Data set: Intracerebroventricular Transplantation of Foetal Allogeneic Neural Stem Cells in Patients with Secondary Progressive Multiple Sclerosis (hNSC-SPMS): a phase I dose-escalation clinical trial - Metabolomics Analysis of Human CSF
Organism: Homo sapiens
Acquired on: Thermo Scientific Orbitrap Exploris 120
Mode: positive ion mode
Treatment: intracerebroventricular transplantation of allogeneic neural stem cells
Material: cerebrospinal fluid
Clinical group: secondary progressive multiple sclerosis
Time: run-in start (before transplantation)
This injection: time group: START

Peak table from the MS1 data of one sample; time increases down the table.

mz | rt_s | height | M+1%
239.0950 | 145 | 2.9e5 | -
628.1952 | 145 | 2.8e5 | 53
509.0739 | 145 | 1.9e5 | 31
926.2493 | 145 | 1.6e5 | 78
367.2455 | 145 | 1.4e5 | -
221.0844 | 145 | 1.1e5 | -
776.2325 | 145 | 1.0e5 | -
577.0617 | 145 | 7.7e4 | -
593.1580 | 145 | 7.6e4 | 52
931.2051 | 145 | 4.4e5 | 86
558.1348 | 146 | 6.3e5 | -
567.0614 | 146 | 3.3e5 | 37
653.0598 | 146 | 1.8e5 | -
547.0585 | 146 | 1.2e5 | 53
631.0778 | 146 | 4.3e5 | 41
632.1537 | 146 | 3.7e5 | -
111.0204 | 146 | 3.5e5 | -
585.0722 | 146 | 3.1e5 | 38
583.0929 | 146 | 2.3e5 | 37
507.0662 | 146 | 4.4e4 | -
584.1866 | 146 | 1.3e5 | -
773.0732 | 146 | 6.9e4 | -
123.9645 | 146 | 7.9e4 | -
790.2488 | 146 | 7.1e4 | -
797.2033 | 146 | 5.2e4 | -
279.1591 | 147 | 3.9e5 | -
87.0918 | 147 | 8.3e4 | -
217.1047 | 147 | 6.9e4 | -
733.2425 | 147 | 6.0e5 | -
556.1554 | 147 | 5.8e5 | -
370.0568 | 147 | 2.2e5 | -
558.1528 | 147 | 1.9e5 | -
778.1544 | 147 | 6.2e5 | 29
401.2876 | 147 | 4.9e5 | -
356.0692 | 147 | 4.7e5 | -
359.0286 | 147 | 4.4e5 | -
382.0445 | 147 | 4.0e5 | -
224.0670 | 147 | 3.7e5 | -
299.0795 | 147 | 3.6e5 | -
308.0257 | 147 | 3.3e5 | -
447.1000 | 147 | 3.3e5 | -
845.1433 | 147 | 3.2e5 | -
739.1062 | 147 | 2.5e5 | -
373.0804 | 147 | 2.1e5 | -
316.0925 | 147 | 1.7e5 | -
715.1633 | 147 | 1.4e5 | -
176.9174 | 147 | 1.0e5 | -
357.2612 | 148 | 3.7e5 | -
694.1431 | 148 | 2.4e5 | -
740.1070 | 148 | 2.0e5 | -
264.0902 | 148 | 1.8e5 | -
149.0449 | 148 | 1.6e5 | -
765.1284 | 148 | 1.5e5 | -
130.1591 | 148 | 1.4e5 | -
341.0182 | 148 | 1.4e5 | -
225.0429 | 148 | 1.2e5 | -
313.2350 | 148 | 3.7e5 | -
80.0370 | 148 | 2.3e5 | -
727.2104 | 148 | 1.9e5 | -
300.0612 | 148 | 1.0e5 | -
431.0853 | 148 | 5.0e5 | 28
298.0818 | 148 | 4.8e5 | -
357.0670 | 148 | 2.9e5 | -
734.2415 | 148 | 2.6e5 | 45
521.1362 | 148 | 2.1e5 | -
734.1460 | 148 | 1.1e5 | -
687.1849 | 148 | 7.1e5 | 44
843.1440 | 148 | 6.3e5 | 78
225.0605 | 148 | 5.8e5 | -
692.1446 | 148 | 5.0e5 | 71
691.1398 | 148 | 3.2e5 | -
281.0513 | 148 | 3.2e5 | -
322.0777 | 148 | 2.9e5 | -
326.3781 | 148 | 2.1e5 | -
846.1408 | 148 | 1.7e5 | -
695.1417 | 148 | 1.5e5 | -
767.1250 | 148 | 1.5e5 | -
798.1391 | 148 | 1.4e5 | -
374.0982 | 148 | 1.3e5 | -
249.0584 | 148 | 1.0e5 | -
911.1315 | 149 | 1.5e5 | -
677.1221 | 149 | 1.5e5 | -
716.2288 | 149 | 4.1e5 | -
67.0416 | 149 | 1.0e5 | -
226.1591 | 149 | 5.5e5 | -
733.1473 | 149 | 2.1e5 | -
184.9855 | 149 | 1.1e5 | -
676.8649 | 150 | 1.1e5 | -
390.1120 | 150 | 1.4e5 | -
158.0964 | 150 | 9.7e4 | -
110.5217 | 150 | 8.6e4 | -
88.1122 | 150 | 8.1e4 | -
98.5122 | 150 | 5.6e5 | -
80.0495 | 150 | 5.5e5 | -
147.9837 | 150 | 1.4e5 | -
112.0181 | 150 | 1.3e5 | -
845.1141 | 150 | 1.2e5 | -
109.0225 | 150 | 8.9e4 | -
150.1277 | 150 | 6.0e4 | -
283.2244 | 151 | 7.5e4 | -
847.1112 | 151 | 5.8e4 | -
174.1277 | 151 | 1.5e5 | 13
69.0447 | 151 | 1.5e5 | -
727.1398 | 151 | 1.1e5 | 32
337.0750 | 151 | 7.2e4 | -
100.1122 | 151 | 5.9e4 | -
319.2244 | 151 | 5.2e4 | -
131.5336 | 151 | 4.6e4 | -
114.0664 | 151 | 4.2e4 | -
840.1578 | 151 | 4.1e4 | -
791.2492 | 151 | 3.1e5 | 69
711.1300 | 151 | 2.9e5 | 46
123.9645 | 151 | 1.7e5 | -
110.5219 | 151 | 9.6e4 | -
170.0964 | 151 | 7.3e4 | -
88.0758 | 151 | 7.1e4 | -
501.1079 | 151 | 7.0e4 | -
760.8220 | 151 | 5.9e4 | -
100.0759 | 151 | 5.6e4 | -
610.1843 | 151 | 5.2e4 | 57
354.8948 | 151 | 5.0e4 | -
145.9792 | 151 | 4.9e4 | -
706.1753 | 151 | 4.7e4 | -
125.0711 | 151 | 4.6e4 | -
427.2208 | 151 | 4.2e4 | -
103.9555 | 151 | 1.5e5 | -
624.8475 | 151 | 7.2e4 | -
304.8944 | 151 | 6.3e4 | -
767.1357 | 151 | 5.1e4 | 70
99.5124 | 151 | 4.5e4 | -
242.9254 | 151 | 4.4e4 | -
440.8693 | 151 | 4.3e4 | -
555.1761 | 151 | 4.1e4 | -
403.2327 | 152 | 5.2e5 | 19
449.0787 | 152 | 1.6e5 | -
471.0607 | 152 | 1.4e5 | -
329.1595 | 152 | 7.6e4 | -
331.2843 | 152 | 8.7e4 | -
313.2738 | 152 | 5.7e4 | -
811.1778 | 152 | 4.5e4 | 55
795.2039 | 152 | 7.0e5 | 63
145.9855 | 152 | 2.8e5 | -
121.9663 | 152 | 2.7e5 | -
783.1869 | 152 | 1.4e5 | 45
556.8600 | 152 | 1.1e5 | -
551.3559 | 152 | 8.7e4 | -
703.8678 | 152 | 5.2e4 | -
490.8694 | 152 | 4.8e4 | -
284.9101 | 152 | 4.3e4 | -
741.1955 | 152 | 4.3e4 | 66
432.9183 | 152 | 4.1e4 | -
633.1506 | 153 | 5.6e5 | -
857.1862 | 153 | 4.1e5 | 79
790.2485 | 153 | 3.9e5 | -
635.1480 | 153 | 1.9e5 | 41
621.0777 | 153 | 1.1e5 | 52
561.1287 | 153 | 8.8e4 | -
422.8820 | 153 | 5.8e4 | -
701.1379 | 153 | 5.5e4 | -
248.1699 | 153 | 5.3e4 | -
105.0425 | 153 | 5.1e4 | -
118.1228 | 153 | 4.1e4 | -
542.9278 | 153 | 3.9e4 | -
561.1109 | 153 | 6.4e5 | 42
303.2530 | 153 | 3.6e5 | 23
463.3033 | 153 | 2.7e5 | 28
628.1951 | 153 | 2.2e5 | 52
507.3294 | 153 | 1.7e5 | 24
593.1581 | 153 | 1.5e5 | 51
852.2308 | 153 | 1.1e5 | -
776.2325 | 153 | 1.1e5 | 68
853.2312 | 153 | 1.0e5 | 66
554.1762 | 153 | 9.6e4 | -
651.1248 | 153 | 9.3e4 | 55
105.9537 | 153 | 7.7e4 | -
926.2494 | 153 | 6.0e4 | -
521.1183 | 153 | 5.4e4 | -
556.1558 | 153 | 5.1e4 | 53
427.2669 | 153 | 4.7e4 | -
623.0571 | 153 | 5.3e5 | 53
618.1016 | 153 | 4.5e5 | 51
691.0446 | 153 | 3.6e5 | 40
285.2424 | 153 | 2.9e5 | -
713.0267 | 153 | 1.4e5 | 62
645.0387 | 153 | 9.7e4 | -
781.0140 | 153 | 9.2e4 | -
917.1527 | 153 | 7.5e4 | 88
912.1975 | 153 | 7.4e4 | 75
399.2143 | 153 | 4.6e4 | -
419.2769 | 153 | 2.7e5 | 23
395.2768 | 153 | 2.4e5 | -
713.1261 | 153 | 1.0e5 | -
783.1666 | 153 | 9.0e4 | 76
689.1610 | 153 | 5.3e4 | -
706.1735 | 153 | 4.9e4 | -
373.2949 | 153 | 4.7e4 | -
414.3215 | 153 | 4.0e4 | -
928.2491 | 153 | 3.9e4 | -
375.2506 | 154 | 2.2e5 | 26
431.0681 | 154 | 1.9e5 | -
